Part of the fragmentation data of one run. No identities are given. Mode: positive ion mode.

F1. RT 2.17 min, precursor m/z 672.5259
{133.0864 <6> 177.1122 <3> 184.0731 <2> 295.1947 <22> 296.1995 <15> 459.2778 <24> 489.3548 <9> 551.4358 <8> 552.4363 <38> 612.4581 <3> 612.4864 <5> 613.3433 <14> 617.1789 <2> 672.5247 <100>}

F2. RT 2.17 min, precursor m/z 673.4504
{89.0618 <16> 133.0839 <27> 177.1122 <15> 295.1974 <56> 296.2005 <61> 297.1982 <40> 343.1920 <38> 367.1940 <22> 417.2299 <25> 459.2808 <55> 460.2850 <100> 489.3496 <23> 490.3602 <41> 551.4352 <17> 552.4429 <34> 553.4449 <91> 613.4494 <18> 613.4861 <28> 614.1620 <16> 614.3500 <58> 618.1898 <28> 637.1729 <15>}

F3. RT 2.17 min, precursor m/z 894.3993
{521.1380 <8> 594.1688 <17> 638.1579 <100> 656.1699 <8> 894.3981 <97>}

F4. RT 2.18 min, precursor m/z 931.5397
{443.3326 <5> 553.2552 <94> 616.1726 <56> 617.1793 <100> 674.2188 <8> 674.2433 <5> 675.2322 <30>}

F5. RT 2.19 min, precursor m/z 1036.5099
{531.2763 <100> 547.2661 <12> 548.2971 <37> 682.2656 <7> 780.5499 <4> 1036.5171 <65>}

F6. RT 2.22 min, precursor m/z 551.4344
{295.1946 <100> 534.2865 <10> 551.4321 <70>}

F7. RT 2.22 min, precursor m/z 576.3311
{119.0859 <20> 133.0654 <5> 263.1261 <8> 307.1136 <3> 397.2011 <7> 411.1797 <6> 459.2485 <3> 518.3252 <5> 531.2727 <47> 576.3314 <100>}

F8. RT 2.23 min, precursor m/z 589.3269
{59.0632 <13> 472.2953 <1> 531.2723 <1> 587.4482 <1> 589.3271 <100>}

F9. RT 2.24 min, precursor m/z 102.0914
{58.0679 <6> 60.0485 <100> 60.0847 <11> 74.0993 <5> 102.0944 <94>}

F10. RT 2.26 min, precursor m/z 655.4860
{125.1068 <9> 279.2182 <45> 301.2096 <54> 339.2721 <10> 349.2080 <5> 377.2674 <50> 399.2314 <23> 436.3212 <8> 478.3566 <21> 535.4546 <100> 553.2563 <6> 553.4760 <13> 577.3296 <20> 595.3784 <8> 595.4031 <5> 595.4377 <5> 595.5104 <71> 613.5215 <12> 619.3650 <14> 637.3210 <14> 655.4810 <31>}

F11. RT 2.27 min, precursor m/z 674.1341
{555.1646 <5> 614.1804 <100> 616.1788 <30> 638.1606 <14> 674.1368 <23>}

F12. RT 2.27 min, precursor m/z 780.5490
{184.0701 <4> 366.3279 <1> 366.3488 <4> 462.1141 <1> 473.0998 <1> 553.2673 <2> 597.4820 <9> 616.1395 <3> 616.1729 <2> 720.2805 <2> 720.3032 <2> 720.3787 <5> 720.4188 <3> 720.4465 <4> 721.4633 <11> 721.4924 <5> 762.3265 <3> 762.3632 <4> 780.5475 <100>}

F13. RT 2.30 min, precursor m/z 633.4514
{351.2276 <16> 498.1553 <6> 557.1617 <9> 571.1743 <7> 573.4172 <10> 616.1774 <100> 633.4546 <92>}

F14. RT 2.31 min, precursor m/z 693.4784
{184.0707 <6> 295.1155 <8> 296.1137 <7> 321.2052 <7> 377.1867 <6> 377.2827 <6> 505.3508 <19> 524.3067 <15> 532.3424 <7> 541.3152 <20> 542.3083 <16> 573.4131 <95> 633.1332 <8> 633.1664 <100> 633.2050 <8> 633.2950 <10> 633.4087 <31> 633.4601 <58> 633.4877 <15> 658.4130 <13> 675.4445 <11> 676.3830 <30>}

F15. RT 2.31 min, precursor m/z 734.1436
{521.1378 <9> 594.1612 <20> 616.1744 <31> 638.1516 <100> 674.2250 <8> 734.1501 <49>}

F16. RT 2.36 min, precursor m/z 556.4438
{89.0611 <5> 133.0860 <6> 177.1162 <5> 265.1639 <3> 327.2045 <7> 367.3310 <3> 371.2266 <38> 422.2049 <5> 459.2206 <12> 497.3030 <40> 498.2812 <12> 498.3447 <3> 513.3010 <3> 520.2794 <13> 521.3200 <3> 539.1890 <3> 539.3334 <10> 539.4146 <3> 556.4414 <100>}

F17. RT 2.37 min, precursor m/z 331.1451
{91.0528 <8> 92.0684 <9> 98.9840 <14> 147.0808 <7> 149.0218 <17> 150.0308 <9> 174.9900 <7> 176.9886 <9> 193.0391 <4> 205.0810 <5> 205.0979 <9> 206.0884 <11> 219.1146 <4> 220.1251 <66> 223.1495 <7> 235.1526 <49> 236.1193 <12> 252.9972 <4> 281.1083 <9> 314.1506 <27> 314.2789 <7> 331.1445 <100>}

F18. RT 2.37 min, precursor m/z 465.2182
{119.0893 <9> 131.0840 <8> 147.0816 <4> 206.1186 <9> 208.1316 <7> 220.1260 <52> 223.1470 <16> 225.0655 <11> 235.1491 <100> 237.1618 <22> 281.1051 <15> 299.1219 <13> 331.1471 <86> 361.2018 <12> 364.2744 <7> 405.3203 <6> 465.2234 <58>}

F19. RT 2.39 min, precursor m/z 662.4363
{132.1387 <1> 184.0740 <15> 321.2115 <24> 322.2113 <13> 380.2544 <7> 479.3214 <2> 479.3394 <2> 487.2817 <3> 496.3258 <1> 503.3685 <2> 521.3820 <1> 521.4225 <1> 546.3464 <6> 603.4529 <5> 604.4401 <2> 604.4727 <20> 617.1807 <6> 618.1731 <1> 632.1663 <2> 632.1965 <1> 644.3753 <1> 662.4282 <100>}

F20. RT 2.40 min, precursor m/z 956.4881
{546.3508 <4> 616.1763 <100> 674.2295 <24> 956.4858 <16>}

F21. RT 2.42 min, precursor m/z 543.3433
{86.0974 <1> 104.1082 <8> 162.9468 <2> 184.0710 <1> 192.9552 <1> 240.0995 <2> 316.9497 <1> 323.2238 <1> 341.3067 <4> 447.2162 <1> 447.2849 <1> 459.2181 <5> 484.2528 <2> 485.1419 <1> 491.8003 <1> 503.2437 <2> 504.8016 <2> 506.2903 <3> 506.3580 <13> 513.8063 <6> 541.6157 <1> 543.3444 <100>}

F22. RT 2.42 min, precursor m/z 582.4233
{184.0737 <12> 506.3614 <8> 524.3711 <100> 582.4248 <12>}

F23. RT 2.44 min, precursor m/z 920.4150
{521.1415 <5> 594.1676 <14> 638.1578 <89> 656.1653 <5> 920.4137 <100>}

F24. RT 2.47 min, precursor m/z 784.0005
{184.0745 <7> 524.3704 <100> 543.3441 <4> 784.0018 <29>}

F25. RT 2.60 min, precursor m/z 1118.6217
{341.3063 <12> 464.3136 <14> 482.3245 <100> 1118.6219 <88>}

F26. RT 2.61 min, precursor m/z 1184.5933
{397.2015 <6> 531.2738 <100> 546.3516 <14> 547.3561 <18> 548.2995 <13> 548.3588 <9> 637.3043 <7>}

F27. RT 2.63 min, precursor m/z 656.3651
{527.1868 <7> 582.2471 <9> 583.2498 <33> 639.3118 <100>}

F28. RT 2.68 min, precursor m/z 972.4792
{581.2429 <14> 616.1774 <65> 637.3051 <100> 638.3091 <7> 654.3304 <26> 972.4785 <40>}

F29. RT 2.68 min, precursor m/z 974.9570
{581.2437 <16> 616.1834 <8> 617.1743 <6> 617.2017 <6> 637.3055 <100> 638.3066 <8> 654.3331 <19> 659.2867 <73> 660.2861 <9> 703.5228 <6> 704.5171 <10> 966.4590 <5> 974.9566 <73>}

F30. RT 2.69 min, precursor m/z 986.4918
{505.3111 <10> 546.3506 <17> 581.2437 <10> 616.1735 <60> 617.1796 <76> 620.2817 <9> 630.1350 <9> 637.3108 <100> 638.2964 <21> 639.3127 <19> 654.1292 <27> 654.3395 <20> 655.3275 <10> 656.1406 <18> 659.2833 <15> 660.2839 <22> 678.4933 <9> 682.3562 <41> 682.3740 <18> 926.3780 <39> 926.6601 <10> 986.5005 <98>}

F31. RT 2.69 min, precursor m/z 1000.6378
{151.0960 <45> 347.3171 <54> 363.3070 <16> 364.3410 <100> 546.3500 <4> 581.2463 <6> 616.1880 <11> 617.1853 <11> 618.1889 <5> 637.3029 <34> 643.3091 <7> 644.3140 <11> 654.3327 <12> 655.3137 <5> 659.2901 <9>}

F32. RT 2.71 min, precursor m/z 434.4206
{88.1134 <61> 100.1122 <5> 120.0838 <10> 322.2165 <10> 378.1034 <36> 398.2423 <4> 399.2696 <14> 417.2132 <4> 417.3271 <7> 434.4150 <100>}

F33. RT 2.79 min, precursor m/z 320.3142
{57.0710 <5> 89.0617 <37> 99.1194 <9> 107.0719 <100> 200.0536 <4> 285.1514 <4> 303.2899 <92> 320.3180 <47>}

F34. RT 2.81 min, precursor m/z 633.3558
{498.1517 <21> 556.1625 <5> 557.1592 <7> 560.1539 <6> 571.1844 <30> 615.1751 <9> 616.1779 <100>}

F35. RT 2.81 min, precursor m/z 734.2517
{521.1409 <4> 594.1692 <4> 616.1765 <100> 638.1588 <27> 674.2296 <21> 734.2504 <9>}

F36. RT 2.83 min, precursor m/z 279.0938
{98.9761 <100> 149.0238 <30> 158.9969 <40> 159.0329 <49> 201.0475 <28> 219.0547 <14> 219.0925 <13> 279.0958 <75>}

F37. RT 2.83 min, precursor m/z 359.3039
{59.0658 <11> 87.0475 <8> 88.0474 <6> 249.2494 <14> 285.3060 <12> 299.1555 <9> 299.2739 <6> 341.2974 <22> 342.0984 <100> 342.2896 <13>}

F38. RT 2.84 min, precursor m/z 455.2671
{112.9971 <4> 321.2094 <100> 335.2290 <19> 395.2474 <31> 455.2698 <57>}

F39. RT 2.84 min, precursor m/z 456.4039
{100.1143 <16> 321.2054 <27> 322.2130 <93> 327.0685 <6> 327.0811 <41> 336.2351 <24> 344.9331 <5> 344.9464 <5> 358.9435 <8> 361.3153 <5> 383.1414 <75> 396.2483 <24> 397.2389 <19> 397.2632 <10> 439.2012 <100> 456.4000 <29>}

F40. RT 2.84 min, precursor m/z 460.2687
{88.1182 <4> 119.0862 <27> 132.1408 <4> 135.0795 <5> 281.1385 <13> 313.2671 <8> 339.2815 <9> 415.2053 <64> 460.2707 <100>}

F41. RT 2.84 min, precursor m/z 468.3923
{89.0597 <4> 133.0873 <8> 133.0971 <3> 177.1138 <7> 283.1760 <52> 305.2377 <2> 408.2532 <8> 409.3348 <7> 425.3130 <11> 450.3191 <8> 451.3536 <11> 468.3934 <100>}

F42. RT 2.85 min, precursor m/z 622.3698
{104.1086 <6> 125.0003 <6> 184.0725 <54> 379.3009 <5> 429.3682 <8> 481.3489 <100> 506.2985 <12> 562.2303 <7> 562.3057 <11> 587.3162 <4>}

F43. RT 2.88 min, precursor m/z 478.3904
{85.0291 <9> 88.1145 <50> 161.1341 <15> 337.2750 <29> 425.3776 <8> 443.3452 <12> 443.3690 <12> 478.3833 <100>}

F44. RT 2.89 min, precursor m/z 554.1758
{207.0314 <11> 223.0634 <24> 266.9994 <18> 281.0511 <24> 297.0807 <6> 341.0156 <4> 355.0702 <73> 371.1021 <100> 519.1374 <6> 537.1484 <10> 554.1737 <29>}

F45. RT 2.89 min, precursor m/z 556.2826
{159.0804 <19> 175.0138 <5> 207.0331 <6> 223.0648 <12> 224.0634 <4> 225.0614 <11> 231.0796 <5> 266.9987 <8> 268.9982 <10> 281.0479 <6> 283.0468 <12> 355.0714 <19> 356.0705 <9> 357.0682 <42> 371.1001 <23> 372.1040 <18> 373.0988 <58> 483.1932 <11> 521.1316 <5> 539.1458 <6> 539.2543 <100> 556.2758 <14>}

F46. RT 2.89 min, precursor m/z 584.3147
{131.0856 <4> 159.0809 <22> 231.0786 <6> 373.1035 <6> 483.1956 <13> 539.2520 <80> 584.3143 <100>}

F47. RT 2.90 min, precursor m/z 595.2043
{59.0631 <25> 437.1957 <4> 517.1157 <9> 535.1899 <2> 535.2112 <11> 577.0931 <2> 595.2049 <100>}

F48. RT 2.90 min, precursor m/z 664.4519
{119.0839 <1> 132.1387 <2> 184.0737 <25> 523.3815 <4> 523.4058 <10> 523.4402 <4> 560.3799 <2> 604.2798 <4> 617.1520 <2> 618.1763 <2> 619.1678 <5> 664.4480 <100>}

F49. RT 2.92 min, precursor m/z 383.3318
{59.0627 <1> 93.0704 <1> 157.0999 <1> 242.9900 <3> 296.2104 <8> 323.2238 <7> 325.2732 <1> 325.2838 <2> 365.3065 <3> 383.3296 <100>}

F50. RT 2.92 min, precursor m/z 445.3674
{59.0605 <12> 59.0671 <4> 88.1164 <16> 147.0574 <6> 163.1209 <21> 165.0897 <49> 189.1194 <10> 203.1071 <10> 245.1521 <11> 341.0245 <21> 371.2899 <9> 385.2757 <9> 410.2193 <5> 427.3488 <75> 428.3607 <10> 429.0957 <5> 445.3623 <100>}

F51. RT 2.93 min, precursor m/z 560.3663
{86.1008 <2> 104.1063 <3> 146.9829 <2> 355.3141 <2> 361.0719 <2> 500.1131 <6> 501.2931 <31> 560.3669 <100>}

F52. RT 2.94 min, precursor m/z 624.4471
{165.0915 <24> 431.3878 <100> 504.2683 <5> 607.4239 <13> 624.4437 <72>}

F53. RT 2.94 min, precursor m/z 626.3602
{88.1146 <21> 387.2173 <1> 431.3866 <1> 433.3887 <5> 450.3760 <2> 486.1289 <2> 504.2667 <2> 530.1165 <6> 530.1290 <1> 616.1635 <4> 624.3643 <5> 626.3564 <100>}

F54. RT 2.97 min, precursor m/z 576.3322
{119.0860 <29> 133.0648 <5> 263.1278 <10> 397.2007 <10> 411.1784 <5> 531.2734 <100> 576.3307 <56>}

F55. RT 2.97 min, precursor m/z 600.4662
{59.0637 <1> 133.0909 <5> 177.1139 <5> 265.1595 <2> 371.2206 <2> 411.2993 <3> 415.2513 <26> 522.3574 <2> 524.3625 <2> 582.4119 <5> 582.4372 <1> 583.4383 <2> 598.5411 <3> 600.4701 <100>}

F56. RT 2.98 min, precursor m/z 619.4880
{88.1142 <48> 89.1182 <8> 339.2508 <12> 531.2741 <4> 532.2708 <8> 560.1469 <2> 561.3714 <5> 619.4875 <100>}

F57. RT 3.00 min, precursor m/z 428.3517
{59.0639 <7> 85.0315 <17> 88.1123 <13> 102.0856 <10> 102.1265 <13> 112.0406 <7> 184.0786 <6> 250.2622 <7> 322.2643 <4> 322.2884 <17> 350.2676 <13> 410.3227 <100> 413.2223 <36>}

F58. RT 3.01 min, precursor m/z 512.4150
{89.0609 <3> 133.0866 <5> 155.0096 <2> 177.1110 <2> 184.0690 <1> 185.0777 <1> 221.1172 <1> 327.1990 <30> 451.2513 <5> 451.3233 <1> 469.3296 <2> 495.4018 <3> 512.4134 <100>}

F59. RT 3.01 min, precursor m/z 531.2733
{119.0864 <48> 133.0658 <8> 235.1510 <2> 263.1285 <9> 307.1157 <4> 397.2017 <11> 411.1802 <7> 531.2744 <100>}

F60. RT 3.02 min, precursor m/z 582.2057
{371.1119 <10> 442.1234 <7> 481.2252 <4> 524.3716 <16> 582.1987 <100>}

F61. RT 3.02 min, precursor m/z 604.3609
{74.0976 <19> 88.1186 <4> 119.0899 <3> 387.2947 <5> 463.3361 <3> 463.3680 <5> 487.2988 <7> 531.2501 <4> 544.1135 <2> 545.2993 <2> 546.3499 <23> 587.3130 <15> 587.3349 <44> 604.3547 <100>}

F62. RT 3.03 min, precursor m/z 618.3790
{88.0790 <4> 88.1133 <30> 161.1376 <4> 477.3497 <4> 499.1591 <6> 531.2737 <10> 557.1667 <3> 558.1619 <12> 559.1698 <66> 573.3200 <7> 618.3798 <100>}

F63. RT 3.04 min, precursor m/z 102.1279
{58.0687 <11> 60.0484 <92> 60.0845 <17> 74.0994 <6> 102.1296 <100>}

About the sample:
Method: positive mode
Run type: pooled QC
Title: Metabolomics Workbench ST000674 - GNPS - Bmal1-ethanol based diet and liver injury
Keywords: Metabolomics Workbench, ST000674, MS analysis
